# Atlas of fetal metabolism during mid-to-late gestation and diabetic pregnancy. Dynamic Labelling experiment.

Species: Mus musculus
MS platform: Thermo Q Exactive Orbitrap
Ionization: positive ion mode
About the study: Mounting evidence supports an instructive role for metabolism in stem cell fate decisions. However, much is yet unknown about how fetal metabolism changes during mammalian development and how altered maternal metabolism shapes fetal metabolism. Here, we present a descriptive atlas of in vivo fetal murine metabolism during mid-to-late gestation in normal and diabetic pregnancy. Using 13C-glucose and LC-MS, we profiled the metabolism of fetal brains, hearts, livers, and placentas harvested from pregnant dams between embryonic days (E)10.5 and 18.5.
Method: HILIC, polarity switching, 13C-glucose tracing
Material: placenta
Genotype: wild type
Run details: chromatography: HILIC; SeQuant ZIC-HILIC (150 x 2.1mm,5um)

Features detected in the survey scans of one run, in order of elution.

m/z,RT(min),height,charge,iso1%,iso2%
112.1081,9.00,2.1e4,-,-,-
543.1308,9.00,1.7e4,-,-,-
431.0904,9.00,1.3e4,-,-,-
348.9904,9.00,1.1e4,-,-,-
371.0350,9.00,1.0e4,-,-,-
446.9845,9.00,1.0e4,-,-,-
185.9901,9.06,1.0e5,-,-,-
335.0729,9.06,7.7e4,-,-,-
223.0742,9.06,3.5e4,-,-,-
265.1387,9.06,2.3e4,-,-,-
124.9376,9.06,2.3e4,-,-,-
290.1452,9.06,2.1e4,-,-,-
248.0874,9.06,2.0e4,-,-,-
180.0874,9.06,1.9e4,-,-,-
244.0924,9.06,1.3e4,-,-,-
201.9641,9.06,1.1e4,-,-,-
127.0754,9.06,5.9e3,-,-,-
88.0762,9.11,9.8e4,1,6,-
351.1864,9.11,5.3e4,-,-,-
444.9592,9.11,2.2e4,-,-,-
422.9773,9.11,1.8e4,-,-,-
304.0785,9.11,1.6e4,-,-,-
338.0755,9.17,1.2e5,-,-,-
293.0973,9.17,5.0e4,1,10,-
152.0704,9.17,4.6e4,-,-,-
260.1963,9.17,4.1e4,-,-,-
110.0601,9.17,3.9e4,-,-,-
401.9172,9.17,2.6e4,-,-,-
112.1084,9.17,2.3e4,-,-,-
321.9511,9.17,2.3e4,-,-,-
283.9666,9.17,2.1e4,-,-,-
299.9693,9.17,2.0e4,-,-,-
278.9091,9.17,1.4e4,-,-,-
423.8989,9.17,1.4e4,-,-,-
305.9483,9.17,1.2e4,-,-,-
402.0549,9.17,1.2e4,-,-,-
366.2097,9.17,1.2e4,-,-,-
105.0742,9.17,1.1e4,-,-,-
347.9476,9.17,8.7e3,-,-,-
325.9653,9.17,7.7e3,-,-,-
